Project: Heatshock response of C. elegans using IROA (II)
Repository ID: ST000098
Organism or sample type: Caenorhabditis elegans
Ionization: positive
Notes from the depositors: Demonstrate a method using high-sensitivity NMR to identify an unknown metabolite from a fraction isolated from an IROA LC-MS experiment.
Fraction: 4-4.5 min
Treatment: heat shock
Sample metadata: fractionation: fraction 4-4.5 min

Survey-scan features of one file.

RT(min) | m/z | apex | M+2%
5.93 | 102.0339 | 1.5e7 | -
5.94 | 163.1329 | 3.7e7 | 1
6.04 | 102.0339 | 1.5e7 | -
6.04 | 83.0604 | 9.6e6 | -
6.04 | 120.0445 | 9.3e7 | -
6.04 | 145.0784 | 8.8e7 | -
6.04 | 127.0679 | 8.8e7 | -
6.04 | 138.0550 | 8.2e7 | -
6.04 | 126.0646 | 3.5e7 | -
6.04 | 144.0751 | 3.5e7 | -
6.04 | 167.0128 | 3.4e7 | -
6.04 | 121.0478 | 3.4e7 | -
6.04 | 139.0583 | 3.1e7 | 4
6.04 | 125.9862 | 8.9e6 | -
6.04 | 125.0613 | 7.0e6 | -
6.04 | 143.0718 | 6.7e6 | -
6.04 | 122.0511 | 6.1e6 | -
6.05 | 84.0808 | 1.7e7 | -
6.16 | 102.0339 | 1.4e7 | -
6.16 | 116.1071 | 7.7e6 | -
6.20 | 84.0809 | 1.5e7 | -
6.21 | 84.0808 | 1.5e7 | -
6.21 | 102.0339 | 1.4e7 | -
6.21 | 83.0604 | 9.3e6 | -
6.22 | 177.1122 | 6.2e7 | 1
6.22 | 87.0441 | 2.0e7 | -
6.22 | 194.1388 | 1.8e7 | 1
6.22 | 118.0863 | 8.5e6 | -
6.22 | 167.0129 | 3.3e7 | -
6.22 | 199.0941 | 1.0e7 | -
6.22 | 125.9862 | 8.1e6 | -
6.23 | 84.0809 | 1.4e7 | -
6.25 | 224.1856 | 9.8e6 | -
6.25 | 207.1591 | 3.3e7 | -
6.25 | 229.1410 | 6.7e6 | -
6.28 | 84.0808 | 1.4e7 | -
6.32 | 84.0808 | 1.3e7 | -
6.34 | 84.0808 | 1.3e7 | -
6.36 | 88.0757 | 6.5e6 | -
6.42 | 125.9862 | 7.2e6 | -
6.45 | 102.0339 | 1.3e7 | -
6.48 | 183.0782 | 1.0e7 | 1
6.48 | 125.9862 | 7.1e6 | -
6.58 | 83.0604 | 8.2e6 | -
6.59 | 102.0339 | 1.2e7 | -
6.59 | 163.1329 | 4.9e7 | 1
6.59 | 185.1148 | 1.0e7 | -
6.59 | 83.0605 | 7.8e6 | -
6.59 | 125.9862 | 7.0e6 | -
6.59 | 180.1594 | 6.9e6 | -
6.63 | 102.0339 | 1.1e7 | -
6.66 | 171.1492 | 5.9e6 | -
6.69 | 84.0808 | 1.0e7 | -
6.71 | 102.0339 | 1.2e7 | -
6.71 | 125.9862 | 6.4e6 | -
6.77 | 84.0808 | 9.4e6 | -
6.78 | 125.9862 | 6.4e6 | -
6.85 | 241.2036 | 8.8e6 | -
6.86 | 84.0808 | 9.6e6 | -
6.94 | 84.0808 | 9.0e6 | -
6.95 | 183.0782 | 1.3e7 | 1
6.99 | 84.0808 | 8.6e6 | -
7.00 | 102.0339 | 9.6e6 | -
7.05 | 125.9862 | 5.8e6 | -
7.06 | 84.0809 | 7.7e6 | -
7.07 | 102.0339 | 1.0e7 | -
7.10 | 171.1492 | 1.0e7 | -
7.14 | 102.0339 | 9.5e6 | -
7.14 | 84.0808 | 8.2e6 | -
7.14 | 125.9862 | 6.0e6 | -
7.19 | 102.0339 | 9.7e6 | -
7.25 | 84.0808 | 7.7e6 | -
7.31 | 368.2643 | 9.4e6 | 3
7.33 | 84.0808 | 7.3e6 | -
7.37 | 102.0339 | 8.7e6 | -
7.42 | 412.2905 | 1.0e7 | 3
7.45 | 102.0339 | 8.6e6 | -
7.47 | 102.0339 | 8.5e6 | -
7.51 | 456.3167 | 7.6e6 | 4
7.56 | 102.0339 | 8.3e6 | -
7.76 | 102.0339 | 7.6e6 | -
7.93 | 102.0339 | 7.0e6 | -
7.99 | 244.1908 | 1.8e7 | 1
7.99 | 226.1802 | 1.0e7 | -
7.99 | 266.1727 | 7.4e6 | -
8.00 | 102.0339 | 7.0e6 | -
8.07 | 102.0339 | 6.9e6 | -
8.13 | 264.2322 | 1.7e7 | 2
8.14 | 102.0339 | 7.4e6 | -
8.15 | 244.1908 | 7.6e6 | -
8.18 | 102.0339 | 6.2e6 | -
8.26 | 264.2323 | 2.0e7 | 1
8.52 | 199.1806 | 9.6e6 | -
8.67 | 199.1806 | 1.0e7 | -
8.79 | 292.2635 | 3.8e7 | 2
8.81 | 192.1384 | 2.2e7 | 1
8.93 | 192.1383 | 2.3e7 | 1
8.98 | 365.2775 | 1.5e7 | -
8.99 | 343.2956 | 2.6e7 | 2
9.06 | 83.0604 | 7.5e6 | -
9.08 | 158.1540 | 3.7e7 | -
9.17 | 167.0129 | 1.7e7 | -
9.36 | 167.0129 | 1.5e7 | -
9.42 | 186.1854 | 1.1e7 | -
9.50 | 265.1047 | 5.9e6 | -
9.51 | 83.0604 | 6.7e6 | -
9.52 | 113.0598 | 1.3e7 | -
9.52 | 304.1755 | 2.3e7 | 2
9.54 | 83.0604 | 6.7e6 | -
9.84 | 83.0604 | 6.0e6 | -
9.95 | 242.2842 | 5.2e7 | 1
9.95 | 83.0604 | 8.6e6 | -
9.97 | 311.1852 | 1.2e7 | 2
9.99 | 83.0604 | 8.4e6 | -
10.01 | 228.2686 | 1.1e7 | 1
10.03 | 401.0469 | 9.9e6 | 1
10.06 | 83.0604 | 6.8e6 | -
10.19 | 371.3269 | 1.4e7 | 3
10.19 | 393.3087 | 6.5e6 | 3
10.20 | 83.0604 | 7.6e6 | -
10.34 | 83.0604 | 6.7e6 | -
10.38 | 432.2381 | 8.6e6 | 4
10.38 | 415.2114 | 6.0e6 | 4
10.39 | 83.0604 | 8.8e6 | -
10.41 | 288.2533 | 1.7e7 | 2
10.51 | 250.1187 | 7.1e6 | -
10.53 | 83.0604 | 8.0e6 | -
10.54 | 384.1653 | 1.6e7 | 3
10.54 | 389.1206 | 1.0e7 | 3
10.56 | 83.0604 | 7.3e6 | -
10.57 | 83.0605 | 7.0e6 | -
10.70 | 200.2010 | 2.9e8 | 1
10.72 | 83.0604 | 1.0e7 | -
10.75 | 83.0604 | 1.0e7 | -
10.80 | 479.2964 | 7.8e6 | -
10.80 | 478.2930 | 7.7e6 | -
10.88 | 83.0604 | 9.5e6 | -
11.01 | 103.0757 | 8.5e6 | -
11.02 | 83.0607 | 1.2e7 | -
11.02 | 371.2413 | 1.7e7 | -
11.04 | 382.3176 | 2.6e7 | 3
11.05 | 354.2862 | 2.5e9 | 3
11.05 | 359.2411 | 4.9e7 | 3
11.05 | 103.0758 | 3.4e7 | 1
11.05 | 337.2600 | 6.3e6 | -
11.06 | 175.1335 | 1.5e7 | -
11.06 | 163.1332 | 6.1e6 | -
11.06 | 395.3130 | 1.2e7 | -
11.08 | 354.3543 | 6.2e6 | -
11.10 | 83.0606 | 1.2e7 | -
11.15 | 384.2957 | 3.5e7 | 3
11.20 | 310.2588 | 1.5e8 | 2
11.20 | 103.0754 | 1.0e7 | -
11.20 | 175.1330 | 6.0e6 | -
11.26 | 219.1955 | 1.2e7 | -
11.26 | 236.2220 | 9.2e6 | -
11.33 | 83.0605 | 1.1e7 | -
11.39 | 83.0604 | 1.2e7 | -
11.40 | 660.4892 | 1.2e7 | -
11.40 | 214.2165 | 1.1e7 | 1
11.40 | 704.5155 | 7.0e6 | -
11.42 | 616.4629 | 1.9e7 | 7
11.46 | 572.4367 | 2.8e7 | 7
11.46 | 83.0604 | 1.2e7 | -
11.47 | 528.4105 | 4.6e7 | 6
11.51 | 484.3843 | 6.5e7 | 5
11.53 | 440.3581 | 9.2e7 | 4
11.54 | 396.3320 | 1.2e8 | 3
11.54 | 335.2790 | 2.3e7 | -
11.54 | 353.3091 | 1.7e7 | 2
11.54 | 357.2609 | 7.1e6 | -
11.54 | 379.3052 | 6.8e6 | 3
11.56 | 352.3057 | 8.3e7 | -
11.59 | 480.3085 | 5.6e7 | -
11.59 | 481.3118 | 5.4e7 | -
11.59 | 482.3151 | 2.8e7 | 16
11.59 | 501.3786 | 2.7e7 | -
11.59 | 502.3819 | 2.6e7 | -
11.59 | 500.3753 | 2.2e7 | -
11.59 | 503.3853 | 1.7e7 | 1
11.59 | 499.3720 | 1.5e7 | -
11.59 | 401.2872 | 1.3e7 | 3
11.59 | 498.3687 | 8.4e6 | -
11.59 | 445.3134 | 8.0e6 | -
11.59 | 489.3391 | 6.3e6 | -
11.61 | 83.0604 | 1.3e7 | -
11.62 | 660.4893 | 6.5e6 | 9
11.65 | 616.4631 | 8.0e6 | 7
11.66 | 83.0604 | 1.2e7 | -
11.68 | 572.4367 | 1.2e7 | 6
11.72 | 528.4106 | 1.8e7 | 5
11.74 | 484.3843 | 2.8e7 | 4
11.77 | 440.3582 | 4.3e7 | 4
11.79 | 396.3320 | 5.7e7 | 3
11.79 | 83.0604 | 1.2e7 | -
11.79 | 401.2872 | 6.5e6 | 3
11.81 | 352.3057 | 4.6e7 | 2
11.81 | 335.2790 | 1.4e7 | 2
11.86 | 83.0604 | 1.2e7 | -
12.04 | 83.0604 | 9.5e6 | -
12.14 | 83.0604 | 8.6e6 | -
12.21 | 83.0604 | 8.9e6 | -
12.23 | 399.2508 | 7.2e6 | 3
12.23 | 83.0604 | 9.0e6 | -
12.25 | 83.0604 | 1.0e7 | -
12.43 | 83.0604 | 8.4e6 | -
12.69 | 83.0604 | 1.0e7 | -
12.74 | 556.4422 | 7.3e6 | -
12.80 | 512.4160 | 1.1e7 | 5
12.84 | 468.3898 | 1.9e7 | 4
12.84 | 83.0604 | 1.0e7 | -
12.88 | 424.3635 | 2.5e7 | 3
12.89 | 83.0604 | 1.1e7 | -
12.90 | 363.3106 | 6.5e6 | -
12.91 | 83.0605 | 1.1e7 | -
12.92 | 380.3373 | 3.1e7 | -
12.92 | 336.3110 | 7.3e6 | -
13.05 | 502.3739 | 5.9e6 | 6
13.07 | 83.0604 | 1.0e7 | -
13.11 | 83.0604 | 9.8e6 | -
13.20 | 83.0605 | 8.7e6 | -
13.23 | 83.0605 | 9.5e6 | -
13.36 | 83.0605 | 9.0e6 | -
13.38 | 270.2791 | 2.0e7 | 2
13.40 | 83.0604 | 1.0e7 | -
13.42 | 614.4839 | 9.8e6 | 8
13.49 | 570.4576 | 1.7e7 | -
13.56 | 526.4315 | 2.7e7 | 6
13.59 | 482.4052 | 4.0e7 | -
13.64 | 83.0604 | 1.2e7 | -
13.64 | 438.3789 | 5.3e7 | 4
13.68 | 403.2326 | 7.7e6 | 4
13.69 | 394.3528 | 6.4e7 | 3
13.69 | 377.3260 | 1.2e7 | -
13.69 | 399.3080 | 7.2e6 | -
13.71 | 350.3265 | 2.4e7 | -
13.73 | 333.2998 | 8.1e6 | 3
13.74 | 83.0604 | 1.1e7 | -
13.78 | 83.0604 | 1.2e7 | -
13.88 | 83.0604 | 1.1e7 | -
13.92 | 83.0604 | 1.1e7 | -
13.98 | 83.0604 | 9.6e6 | -
14.05 | 83.0604 | 9.3e6 | -
14.13 | 83.0604 | 8.7e6 | -
14.19 | 83.0604 | 9.3e6 | -
14.21 | 83.0604 | 8.7e6 | -
14.38 | 102.0338 | 8.4e6 | -
14.40 | 151.0353 | 2.0e7 | 14
14.41 | 280.9932 | 7.2e6 | 14
14.41 | 94.0451 | 6.0e6 | -
14.43 | 102.0339 | 1.3e8 | 2
14.43 | 125.9862 | 5.3e7 | -
14.43 | 81.5205 | 1.6e7 | -
14.43 | 123.0488 | 9.5e6 | -
14.44 | 167.0128 | 2.7e8 | 1
14.44 | 296.9707 | 4.6e7 | 1
14.44 | 255.9441 | 3.1e7 | 1
14.44 | 385.9021 | 9.0e6 | 2
14.44 | 171.0056 | 5.9e6 | -
14.44 | 122.5472 | 7.5e7 | 2
14.44 | 208.0394 | 6.3e7 | 1
14.44 | 125.9861 | 5.5e7 | 1
14.44 | 193.9737 | 2.0e7 | -
14.44 | 111.0392 | 1.7e7 | -
14.44 | 102.5355 | 1.1e7 | -
14.44 | 188.9577 | 9.7e6 | 91
14.44 | 323.9315 | 9.1e6 | -
14.45 | 102.0339 | 1.2e8 | -
14.46 | 83.0604 | 8.4e6 | -
14.52 | 190.9793 | 1.7e7 | -
14.52 | 194.9750 | 6.4e6 | -
14.54 | 192.9763 | 9.3e6 | -
14.63 | 83.0604 | 1.2e7 | -
14.67 | 146.1652 | 6.4e6 | -
14.68 | 83.0604 | 1.2e7 | -
14.68 | 84.0808 | 1.1e7 | -
14.68 | 88.0757 | 7.3e6 | -
14.69 | 81.5205 | 6.1e6 | -
14.71 | 81.5205 | 6.5e6 | -
14.73 | 102.0339 | 5.0e7 | -
14.74 | 84.0808 | 1.3e7 | -
14.76 | 102.0339 | 5.4e7 | -
14.77 | 83.0605 | 1.1e7 | -
14.78 | 81.5202 | 7.5e6 | -
14.80 | 81.5205 | 8.6e6 | -
14.82 | 84.0808 | 1.5e7 | -
14.82 | 125.9862 | 1.5e7 | -
14.83 | 84.0808 | 1.6e7 | -
14.83 | 83.0604 | 1.2e7 | -
14.83 | 81.5205 | 9.5e6 | -
14.86 | 84.0808 | 1.5e7 | -
14.87 | 102.0339 | 7.1e7 | -
14.87 | 81.5205 | 1.1e7 | -
14.89 | 89.5067 | 6.0e6 | -
14.92 | 102.0339 | 7.1e7 | -
14.92 | 89.5067 | 6.4e6 | -
14.93 | 81.5205 | 1.2e7 | -
14.93 | 84.0809 | 1.6e7 | -
14.96 | 81.5205 | 1.2e7 | -
14.98 | 89.5067 | 7.0e6 | -
14.99 | 102.0339 | 7.1e7 | -
